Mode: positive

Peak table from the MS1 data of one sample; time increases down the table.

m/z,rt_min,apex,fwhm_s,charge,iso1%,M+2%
631.150,5.43,5.1e1,4,-,-,-
128.956,5.46,9.1e1,27,-,-,-
130.013,5.58,7.9e1,40,-,-,-
154.995,5.60,5.4e1,22,-,-,-
128.959,5.62,8.0e1,7,-,-,-
158.009,5.64,1.2e2,37,-,-,-
102.017,5.67,4.8e1,8,-,-,-
113.968,5.67,1.4e2,42,-,-,-
204.133,5.69,7.2e1,5,-,-,-
576.187,5.69,4.2e1,8,-,-,-
203.137,5.70,1.4e2,4,-,-,-
207.164,5.71,4.1e1,4,-,-,-
141.966,5.72,8.5e1,18,-,-,-
665.286,5.72,5.0e1,4,-,-,-
207.072,5.73,1.2e2,5,1,13,-
351.114,5.73,8.6e1,4,-,-,-
592.182,5.74,1.4e2,5,-,-,-
646.103,5.74,8.0e1,5,-,-,-
593.177,5.74,5.7e1,3,-,-,-
224.114,5.74,5.3e1,8,-,-,-
647.120,5.74,4.5e1,6,-,-,-
809.326,5.75,1.5e2,5,1,51,19
777.330,5.75,5.0e1,5,1,45,-
441.055,5.75,4.4e1,4,-,-,-
309.235,5.77,4.5e1,9,-,-,-
186.964,5.78,9.7e1,32,-,-,-
154.992,5.80,5.7e1,8,-,-,-
575.176,5.82,5.2e1,4,-,-,-
536.044,5.85,1.0e2,6,-,-,-
516.078,5.86,8.8e1,5,-,-,-
573.049,5.86,5.1e1,7,-,-,-
892.311,5.87,1.5e2,4,-,-,-
592.195,5.87,1.0e2,4,-,-,-
436.115,5.87,6.0e1,7,-,-,-
1405.307,5.87,4.4e1,4,-,-,-
899.243,5.88,1.6e2,5,1,41,29
1009.158,5.88,1.3e2,5,1,56,59
979.198,5.88,1.2e2,5,1,39,43
795.325,5.88,1.0e2,5,1,55,-
891.275,5.88,9.8e1,5,-,-,-
929.201,5.88,8.5e1,3,-,-,-
121.106,5.88,8.4e1,5,-,-,-
1406.311,5.88,8.3e1,4,1,82,-
768.145,5.88,7.2e1,6,-,-,-
236.496,5.88,7.0e1,3,-,-,-
894.310,5.88,6.5e1,2,-,-,-
1456.312,5.88,6.3e1,3,-,-,-
380.160,5.88,5.9e1,5,-,-,-
769.146,5.88,5.7e1,4,-,-,-
744.077,5.88,5.5e1,5,-,-,-
931.210,5.88,5.3e1,5,-,-,-
1027.176,5.88,4.6e1,6,-,-,-
686.182,5.88,4.4e1,5,-,-,-
1432.353,5.88,4.4e1,3,1,58,81
1352.394,5.89,1.8e2,4,1,63,60
252.115,5.89,1.7e2,8,-,-,-
1272.444,5.89,9.6e1,3,1,51,61
170.106,5.89,8.4e1,6,-,-,-
1243.255,5.89,7.3e1,5,-,-,-
582.031,5.89,6.8e1,5,-,-,-
768.133,5.89,6.5e1,5,-,-,-
454.092,5.89,6.4e1,8,-,-,-
414.167,5.89,1.7e2,8,1,18,-
252.117,5.89,1.7e2,6,-,-,-
434.082,5.89,1.6e2,5,-,-,-
186.137,5.89,1.3e2,5,-,-,-
502.090,5.89,1.1e2,7,-,-,-
420.156,5.89,1.0e2,7,-,-,-
531.048,5.89,9.0e1,7,-,-,-
897.258,5.89,6.0e1,5,-,-,-
928.200,5.89,5.7e1,5,-,-,-
1008.167,5.89,4.3e1,4,-,-,-
531.042,5.90,8.1e1,4,-,-,-
533.048,5.91,1.3e2,6,-,-,-
575.190,5.91,4.7e1,3,-,-,-
474.165,5.93,7.3e1,4,-,-,-
635.276,5.97,6.7e1,6,1,33,-
111.989,6.03,4.4e1,6,-,-,-
130.972,6.04,1.4e2,255,-,-,-
111.985,6.06,4.4e1,7,-,-,-
182.984,6.08,5.2e1,9,-,-,-
543.204,6.11,6.2e1,3,1,43,-
575.181,6.18,1.2e2,13,1,35,11
102.021,6.22,4.9e1,6,-,-,-
186.964,6.24,1.1e2,23,-,-,-
543.211,6.28,1.9e2,6,-,-,-
141.965,6.47,9.4e1,94,-,-,-
154.996,6.51,6.4e1,21,-,-,-
182.984,6.51,5.1e1,6,-,-,-
128.957,6.55,1.0e2,63,-,-,-
186.962,6.66,1.1e2,4,-,-,-
490.085,6.68,6.4e1,8,-,-,-
317.059,6.71,4.8e1,7,-,-,-
182.983,6.71,5.0e1,7,-,-,-
102.018,6.77,5.2e1,74,-,-,-
111.987,6.79,5.3e1,60,-,-,-
154.996,6.89,6.1e1,12,-,-,-
182.982,7.00,5.4e1,24,-,-,-
158.009,7.04,1.2e2,122,-,-,-
128.956,7.09,8.4e1,4,-,-,-
163.044,7.13,4.1e1,9,-,-,-
182.990,7.20,4.2e1,5,-,-,-
154.996,7.31,7.2e1,36,-,-,-
226.189,7.31,6.7e1,5,-,-,-
111.987,7.31,5.0e1,18,-,-,-
186.964,7.38,1.2e2,47,-,-,-
171.999,7.40,4.2e1,27,-,-,-
182.984,7.51,4.5e1,4,-,-,-
186.965,7.53,1.2e2,8,-,-,-
141.966,7.53,1.0e2,48,-,-,-
159.970,7.55,4.2e1,3,-,-,-
128.957,7.79,1.0e2,205,-,-,-
102.017,7.79,5.8e1,47,-,-,-
182.984,7.79,5.6e1,7,-,-,-
518.112,7.85,4.2e1,6,1,52,-
130.013,7.87,8.5e1,188,-,-,-
182.985,7.95,5.0e1,4,-,-,-
186.964,7.96,1.2e2,37,-,-,-
158.008,7.97,1.0e2,22,-,-,-
111.989,7.97,5.2e1,62,-,-,-
335.068,7.98,7.8e1,11,-,-,-
519.114,7.98,7.4e1,6,-,-,-
102.019,7.98,4.9e1,8,-,-,-
482.228,7.99,1.6e2,8,1,24,-
154.996,8.00,6.6e1,43,-,-,-
317.054,8.06,5.3e1,7,-,-,-
169.986,8.09,4.5e1,19,-,-,-
112.020,8.13,7.2e1,89,-,-,-
182.978,8.17,4.5e1,4,-,-,-
228.203,8.23,9.8e1,13,-,-,-
182.985,8.29,4.8e1,5,-,-,-
186.964,8.31,1.3e2,13,-,-,-
141.965,8.35,8.8e1,163,-,-,-
182.982,8.40,5.0e1,6,-,-,-
387.188,8.48,5.0e1,7,-,-,-
182.986,8.50,6.0e1,11,-,-,-
154.993,8.54,6.2e1,23,-,-,-
154.997,8.60,5.6e1,5,-,-,-
158.008,8.65,1.1e2,62,-,-,-
186.964,8.67,1.2e2,51,-,-,-
111.990,8.67,4.1e1,10,-,-,-
182.978,8.69,5.3e1,4,-,-,-
154.996,8.73,6.8e1,6,-,-,-
102.018,8.76,4.5e1,6,-,-,-
154.997,8.82,5.7e1,3,-,-,-
111.988,8.89,4.3e1,15,-,-,-
267.129,8.96,1.4e2,11,-,-,-
369.176,8.96,6.7e1,6,-,-,-
121.069,8.96,1.5e2,11,-,-,-
409.169,8.96,9.2e1,6,-,-,-
488.265,8.96,8.8e1,6,-,-,-
281.108,8.96,7.6e1,4,-,-,-
487.107,8.96,7.2e1,6,-,-,-
455.216,8.96,5.1e1,7,-,-,-
474.252,8.97,1.9e2,11,1,35,12
466.226,8.97,1.4e2,5,-,-,-
486.101,8.97,1.1e2,11,-,-,-
425.138,8.97,8.1e1,12,-,-,-
366.049,8.97,4.6e1,6,-,-,-
432.243,8.98,1.1e2,29,1,32,-
389.190,9.00,9.6e1,10,-,-,-
182.983,9.04,5.1e1,15,-,-,-
277.184,9.09,4.7e1,6,-,-,-
154.995,9.11,6.4e1,16,-,-,-
409.172,9.17,5.8e1,5,-,-,-
154.997,9.26,5.5e1,7,-,-,-
154.994,9.32,6.4e1,26,-,-,-
130.013,9.33,8.2e1,18,-,-,-
409.166,9.33,5.2e1,11,-,-,-
242.291,9.36,1.1e2,15,1,24,-
130.013,9.55,8.2e1,139,-,-,-
242.288,9.56,6.8e1,11,1,24,-
182.983,9.59,5.7e1,7,-,-,-
139.993,9.61,4.2e1,23,-,-,-
186.964,9.65,1.3e2,80,-,-,-
158.008,9.65,1.0e2,38,-,-,-
242.292,9.79,6.8e1,10,-,-,-
102.017,9.83,4.8e1,4,-,-,-
154.995,9.96,5.9e1,24,-,-,-
111.988,9.98,4.5e1,56,-,-,-
182.979,9.99,5.8e1,7,-,-,-
158.008,10.02,1.0e2,34,-,-,-
184.990,10.02,4.6e1,6,-,-,-
191.183,10.03,7.3e1,9,-,-,-
135.122,10.04,7.4e1,30,1,15,-
297.250,10.04,5.0e1,7,-,-,-
337.243,10.05,6.3e1,14,-,-,-
191.187,10.11,7.2e1,10,-,-,-
297.247,10.11,5.3e1,14,-,-,-
346.300,10.11,1.5e2,26,1,27,-
139.993,10.15,5.0e1,24,-,-,-
191.183,10.21,6.2e1,6,-,-,-
182.980,10.22,5.7e1,4,-,-,-
154.990,10.25,5.7e1,4,-,-,-
191.187,10.31,5.4e1,8,-,-,-
182.988,10.36,4.5e1,4,-,-,-
191.183,10.38,4.4e1,12,-,-,-
346.297,10.41,9.8e1,6,-,-,-
182.981,10.43,5.9e1,8,-,-,-
154.996,10.49,6.2e1,11,-,-,-
346.301,10.52,6.6e1,6,-,-,-
154.992,10.53,6.1e1,8,-,-,-
154.997,10.61,5.5e1,8,-,-,-
186.964,10.66,1.1e2,54,-,-,-
158.009,10.71,1.0e2,28,-,-,-
154.991,10.72,5.8e1,4,-,-,-
128.958,10.77,5.5e1,4,-,-,-
182.981,10.84,6.1e1,6,-,-,-
184.988,10.99,5.2e1,5,-,-,-
128.956,11.03,5.9e1,53,-,-,-
182.978,11.07,5.4e1,11,-,-,-
139.993,11.09,6.0e1,33,-,-,-
158.008,11.11,1.0e2,125,-,-,-
154.993,11.12,5.7e1,21,-,-,-
141.965,11.13,7.8e1,47,-,-,-
154.996,11.29,5.4e1,15,-,-,-
182.980,11.34,5.7e1,4,-,-,-
186.966,11.44,8.8e1,25,-,-,-
182.980,11.44,6.0e1,6,-,-,-
154.993,11.44,5.4e1,12,-,-,-
110.022,11.45,7.6e1,290,-,-,-
130.972,11.59,5.2e1,18,-,-,-
616.453,11.69,4.1e1,2,-,-,-
182.979,11.74,5.8e1,10,-,-,-
396.338,11.82,5.1e1,3,-,-,-
154.998,11.84,4.1e1,12,-,-,-
139.993,11.85,6.5e1,32,-,-,-
130.970,11.85,4.7e1,14,-,-,-
498.408,11.90,4.6e1,7,-,-,-
113.969,11.91,8.3e1,83,-,-,-
396.333,11.91,6.0e1,5,-,-,-
380.334,11.96,4.4e1,5,-,-,-
130.972,11.97,4.6e1,20,-,-,-
396.336,11.98,7.5e1,10,-,-,-
186.970,11.98,7.4e1,6,-,-,-
401.290,11.99,4.2e1,8,-,-,-
143.966,11.99,4.1e1,19,-,-,-
616.457,12.02,5.1e1,8,1,40,-
529.420,12.02,4.5e1,16,-,-,-
186.964,12.04,6.5e1,5,-,-,-
366.335,12.09,6.3e1,8,-,-,-
154.995,12.09,4.4e1,6,-,-,-
335.281,12.10,6.7e1,7,-,-,-
498.404,12.10,6.6e1,12,1,38,-
154.991,12.13,5.2e1,6,-,-,-
542.435,12.13,4.7e1,7,-,-,-
141.966,12.14,7.7e1,15,-,-,-
616.462,12.16,5.7e1,10,-,-,-
485.388,12.16,5.0e1,14,-,-,-
572.439,12.18,9.2e1,31,1,45,-
184.991,12.19,7.6e1,75,-,-,-
423.340,12.19,5.2e1,14,-,-,-
542.427,12.20,5.6e1,20,-,-,-
528.412,12.21,1.5e2,33,1,31,-
396.336,12.21,8.1e1,21,-,-,-
484.386,12.24,1.7e2,29,-,-,-
454.378,12.24,9.3e1,30,-,-,-
380.336,12.24,4.7e1,11,-,-,-
396.340,12.24,7.4e1,6,-,-,-
379.309,12.26,6.2e1,29,-,-,-
440.362,12.27,1.6e2,36,1,28,-
410.351,12.27,8.2e1,44,-,-,-
366.329,12.27,6.8e1,11,-,-,-
380.331,12.30,5.0e1,8,-,-,-
182.980,12.31,6.8e1,8,-,-,-
440.356,12.39,8.4e1,7,-,-,-
484.391,12.39,8.4e1,4,-,-,-
101.075,12.40,4.2e1,6,-,-,-
366.325,12.41,4.8e1,3,-,-,-
512.421,12.43,4.7e1,6,-,-,-
484.385,12.47,7.1e1,4,1,31,-
396.338,12.47,4.7e1,4,-,-,-
484.393,12.52,6.3e1,7,-,-,-
556.443,12.52,5.1e1,10,-,-,-
454.378,12.52,5.0e1,8,-,-,-
182.973,12.54,7.6e1,10,-,-,-
512.416,12.56,5.3e1,4,-,-,-
141.965,12.57,7.1e1,22,-,-,-
186.962,12.57,4.7e1,4,-,-,-
528.417,12.60,6.0e1,15,-,-,-
468.386,12.61,4.8e1,9,-,-,-
454.373,12.61,4.4e1,9,-,-,-
186.967,12.62,5.8e1,4,-,-,-
143.967,12.62,4.6e1,13,-,-,-
279.166,12.62,4.5e1,16,-,-,-
512.421,12.63,5.7e1,5,-,-,-
556.452,12.63,5.1e1,4,-,-,-
410.357,12.65,4.7e1,14,-,-,-
396.344,12.66,5.5e1,10,-,-,-
149.029,12.70,1.3e2,27,-,-,-
556.444,12.70,5.7e1,9,-,-,-
396.339,12.70,5.1e1,5,-,-,-
182.976,12.71,7.4e1,5,-,-,-
223.997,12.71,5.4e1,20,-,-,-
205.091,12.71,4.8e1,15,-,-,-
182.972,12.75,7.5e1,6,-,-,-
141.987,12.76,4.3e1,4,-,-,-
141.001,12.76,4.1e1,26,-,-,-
186.977,12.77,6.9e1,4,-,-,-
440.363,12.77,5.8e1,11,-,-,-
468.397,12.78,5.5e1,11,-,-,-
141.965,12.79,8.4e1,17,-,-,-
468.390,12.79,5.6e1,6,-,-,-
454.379,12.80,4.9e1,15,-,-,-
154.979,12.81,4.6e1,5,-,-,-
424.371,12.91,5.1e1,16,-,-,-
140.998,12.91,4.1e1,6,-,-,-
184.993,12.93,8.9e1,6,-,-,-
158.968,12.94,8.8e1,38,-,-,-
468.390,12.94,5.1e1,6,-,-,-
186.975,12.95,8.2e1,4,-,-,-
556.437,12.95,5.3e1,15,-,-,-
512.406,12.99,5.3e1,5,-,-,-
396.345,13.03,5.6e1,3,-,-,-
165.991,13.05,5.2e1,29,-,-,-
454.374,13.06,4.9e1,9,-,-,-
223.995,13.07,6.2e1,19,-,-,-
440.363,13.09,5.8e1,17,-,-,-
424.370,13.09,5.0e1,3,-,-,-
141.965,13.10,6.7e1,13,-,-,-
484.395,13.10,5.7e1,5,-,-,-
410.360,13.12,5.9e1,13,-,-,-
141.001,13.12,5.1e1,27,-,-,-
154.972,13.13,5.1e1,10,-,-,-
468.398,13.14,6.0e1,6,-,-,-
410.368,13.16,6.5e1,4,-,-,-
408.364,13.20,4.6e1,21,-,-,-
396.349,13.21,5.6e1,15,-,-,-
512.405,13.21,5.4e1,12,-,-,-
223.993,13.22,8.0e1,4,-,-,-
223.996,13.27,6.2e1,3,-,-,-
468.386,13.28,5.2e1,4,-,-,-
512.416,13.28,4.5e1,6,-,-,-
572.453,13.28,4.4e1,3,-,-,-
154.977,13.29,6.4e1,4,-,-,-
454.370,13.29,4.5e1,5,-,-,-
141.965,13.30,7.3e1,7,-,-,-
424.374,13.31,5.8e1,8,-,-,-
154.974,13.31,4.8e1,5,-,-,-
223.995,13.32,7.5e1,10,-,-,-
440.363,13.33,6.3e1,10,-,-,-
528.416,13.34,6.2e1,18,-,-,-
186.983,13.34,6.9e1,3,-,-,-
614.485,13.35,5.9e1,6,-,-,-
396.347,13.36,5.1e1,3,-,-,-
484.386,13.38,6.3e1,15,-,-,-
154.976,13.38,6.0e1,3,-,-,-
408.370,13.38,4.9e1,6,-,-,-
702.536,13.39,4.3e1,4,-,-,-
424.385,13.40,5.9e1,4,-,-,-
141.963,13.40,5.6e1,6,-,-,-
556.443,13.41,4.2e1,14,-,-,-
380.333,13.42,4.6e1,10,-,-,-
512.416,13.42,4.3e1,8,-,-,-
165.990,13.43,4.7e1,26,-,-,-
526.436,13.43,4.3e1,3,-,-,-
526.431,13.44,6.1e1,15,-,-,-
438.384,13.44,4.9e1,4,-,-,-
115.970,13.44,4.5e1,137,-,-,-
528.422,13.46,5.8e1,8,-,-,-
154.973,13.48,5.5e1,5,-,-,-
141.991,13.48,5.3e1,23,-,-,-
186.984,13.49,7.3e1,6,-,-,-
396.354,13.49,5.8e1,23,-,-,-
746.566,13.49,4.5e1,6,-,-,-
340.362,13.49,4.3e1,12,-,-,-
158.970,13.53,6.2e1,11,-,-,-
408.363,13.53,4.4e1,8,-,-,-
572.437,13.56,4.6e1,5,-,-,-
158.009,13.57,4.7e1,33,-,-,-
410.367,13.59,8.1e1,12,-,-,-
448.390,13.60,5.0e1,7,-,-,-
746.567,13.61,4.8e1,4,-,-,-
408.367,13.61,4.6e1,3,-,-,-
434.374,13.64,4.8e1,4,-,-,-
552.542,13.64,4.5e1,12,-,-,-
498.410,13.64,4.4e1,7,-,-,-
139.993,13.65,1.3e2,73,-,-,-
422.382,13.65,6.5e1,29,-,-,-
186.986,13.67,8.5e1,8,-,-,-
440.369,13.67,6.3e1,5,-,-,-
468.386,13.67,4.2e1,4,-,-,-
423.365,13.67,4.2e1,6,-,-,-
572.455,13.68,4.3e1,4,-,-,-
436.395,13.69,7.1e1,17,-,-,-
466.435,13.69,4.2e1,7,-,-,-
186.982,13.72,8.0e1,6,-,-,-
512.418,13.72,5.1e1,13,-,-,-
703.536,13.72,4.1e1,5,-,-,-
452.412,13.72,6.1e1,4,-,-,-
113.020,13.72,5.4e1,55,-,-,-
434.381,13.72,4.8e1,10,-,-,-
524.518,13.72,4.7e1,6,-,-,-
478.440,13.72,4.3e1,5,-,-,-
747.565,13.72,4.2e1,3,-,-,-
165.992,13.73,4.7e1,32,-,-,-
834.602,13.73,4.4e1,6,-,-,-
426.413,13.74,4.5e1,15,-,-,-
576.548,13.74,4.5e1,11,-,-,-
466.429,13.74,4.2e1,5,-,-,-
